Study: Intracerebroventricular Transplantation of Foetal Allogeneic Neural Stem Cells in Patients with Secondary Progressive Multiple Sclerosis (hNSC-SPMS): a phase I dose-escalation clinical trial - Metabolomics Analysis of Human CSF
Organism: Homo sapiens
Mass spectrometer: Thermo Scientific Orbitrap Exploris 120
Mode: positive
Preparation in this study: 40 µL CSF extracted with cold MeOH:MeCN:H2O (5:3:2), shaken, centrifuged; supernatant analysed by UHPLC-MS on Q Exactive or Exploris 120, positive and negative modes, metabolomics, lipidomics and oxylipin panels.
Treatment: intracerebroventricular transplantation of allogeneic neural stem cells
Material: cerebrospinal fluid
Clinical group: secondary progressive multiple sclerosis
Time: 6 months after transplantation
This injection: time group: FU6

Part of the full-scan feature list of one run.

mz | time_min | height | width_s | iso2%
169.0347 | 1.94 | 3.9e5 | 1 | -
166.1121 | 1.94 | 3.5e5 | 1 | -
205.1311 | 1.94 | 3.0e5 | 1 | -
109.5218 | 1.94 | 2.9e5 | 16 | -
192.0507 | 1.94 | 2.3e5 | 1 | -
279.1202 | 1.94 | 2.0e5 | 2 | -
187.1328 | 1.94 | 1.8e5 | 2 | -
169.1223 | 1.94 | 1.6e5 | 2 | -
174.0402 | 1.94 | 1.0e5 | 2 | -
128.1071 | 1.94 | 9.5e4 | 3 | -
235.1331 | 1.94 | 8.4e4 | 1 | -
649.1249 | 1.94 | 6.3e4 | 4 | -
309.2272 | 1.95 | 8.4e5 | 1 | -
266.1727 | 1.95 | 7.1e5 | 1 | -
244.1908 | 1.95 | 3.6e5 | 1 | -
326.2538 | 1.95 | 1.2e5 | 1 | -
296.1832 | 1.95 | 1.2e5 | 1 | -
280.1518 | 1.95 | 1.0e5 | 1 | -
151.1118 | 1.95 | 9.7e4 | 3 | -
202.1438 | 1.95 | 9.4e4 | 2 | -
274.1650 | 1.95 | 7.3e4 | 1 | -
160.0968 | 1.95 | 5.1e4 | 2 | -
349.2585 | 1.95 | 1.9e5 | 1 | -
371.2405 | 1.95 | 1.9e5 | 1 | -
281.1357 | 1.95 | 9.0e4 | 5 | -
293.1359 | 1.95 | 7.2e4 | 6 | -
259.1540 | 1.95 | 6.6e4 | 6 | -
130.0864 | 1.95 | 4.9e4 | 2 | -
110.5219 | 1.96 | 7.1e5 | 15 | -
207.0991 | 1.96 | 4.5e5 | 2 | -
107.0705 | 1.96 | 2.2e5 | 2 | -
271.1152 | 1.96 | 1.4e5 | 1 | -
262.1413 | 1.96 | 1.4e5 | 1 | -
247.2267 | 1.96 | 8.2e4 | 1 | -
307.1515 | 1.96 | 8.2e4 | 6 | -
192.1747 | 1.96 | 6.6e4 | 5 | -
198.1488 | 1.96 | 8.3e5 | 1 | -
230.1751 | 1.96 | 7.0e5 | 1 | -
177.1274 | 1.96 | 5.9e5 | 1 | -
252.1570 | 1.96 | 5.5e5 | 1 | -
109.0226 | 1.96 | 5.0e5 | 15 | -
367.2091 | 1.96 | 3.6e5 | 1 | -
97.5145 | 1.96 | 2.9e5 | 15 | -
301.1621 | 1.96 | 1.9e5 | 1 | -
235.1540 | 1.96 | 1.7e5 | 1 | -
147.9837 | 1.96 | 1.5e5 | 15 | -
336.3262 | 1.96 | 9.2e4 | 18 | -
197.1172 | 1.96 | 8.4e4 | 8 | -
101.0599 | 1.96 | 6.7e4 | 1 | -
708.1701 | 1.96 | 6.4e4 | 16 | -
215.1279 | 1.96 | 6.1e4 | 3 | -
427.2207 | 1.96 | 5.8e4 | 19 | -
206.1904 | 1.96 | 5.6e4 | 1 | -
207.1591 | 1.97 | 7.4e5 | 1 | -
327.2167 | 1.97 | 2.3e5 | 1 | -
132.5313 | 1.97 | 8.8e4 | 12 | -
269.1386 | 1.97 | 8.5e4 | 4 | -
341.3050 | 1.97 | 6.5e4 | 18 | -
291.1202 | 1.97 | 5.3e4 | 8 | -
257.2224 | 1.97 | 7.5e5 | 1 | -
251.1617 | 1.97 | 3.8e5 | 1 | -
329.1935 | 1.97 | 2.9e5 | 1 | -
110.5188 | 1.97 | 1.2e5 | 16 | -
223.1302 | 1.97 | 1.2e5 | 3 | -
704.2117 | 1.97 | 5.4e4 | 11 | -
337.1622 | 1.97 | 5.2e4 | 9 | -
115.0731 | 1.98 | 5.4e5 | 1 | -
242.1751 | 1.98 | 4.5e5 | 1 | -
73.0468 | 1.98 | 1.8e5 | 1 | -
273.1672 | 1.98 | 1.7e5 | 1 | -
91.0575 | 1.98 | 1.4e5 | 2 | -
287.1464 | 1.98 | 1.3e5 | 1 | -
111.0806 | 1.98 | 7.9e4 | 2 | -
131.0887 | 1.98 | 7.8e4 | 1 | -
249.1097 | 1.98 | 3.0e5 | 2 | -
179.0637 | 1.98 | 2.7e5 | 1 | -
363.2165 | 1.98 | 2.2e5 | 1 | -
227.1280 | 1.98 | 1.0e5 | 3 | -
244.1543 | 1.98 | 7.0e4 | 1 | -
219.0991 | 1.98 | 6.8e4 | 2 | -
232.1308 | 1.98 | 6.8e4 | 1 | -
335.1465 | 1.98 | 5.0e4 | 7 | -
183.0781 | 1.98 | 8.3e5 | 1 | -
211.0965 | 1.98 | 5.8e5 | 1 | -
301.2850 | 1.98 | 3.6e5 | 1 | -
121.9663 | 1.98 | 3.3e5 | 15 | -
139.0754 | 1.98 | 2.2e5 | 1 | -
217.0811 | 1.98 | 1.6e5 | 1 | -
702.2140 | 1.98 | 1.2e5 | 8 | -
129.1275 | 1.98 | 1.1e5 | 2 | -
153.1274 | 1.98 | 9.8e4 | 2 | -
303.0584 | 1.98 | 5.8e4 | 7 | -
519.1391 | 1.99 | 3.2e5 | 20 | -
350.2229 | 1.99 | 2.8e5 | 1 | -
230.2479 | 1.99 | 2.6e5 | 1 | -
376.2021 | 1.99 | 2.4e5 | 1 | -
154.1227 | 1.99 | 1.8e5 | 2 | -
103.9555 | 1.99 | 1.7e5 | 13 | -
383.2042 | 1.99 | 8.0e4 | 20 | -
213.1849 | 1.99 | 7.4e4 | 3 | -
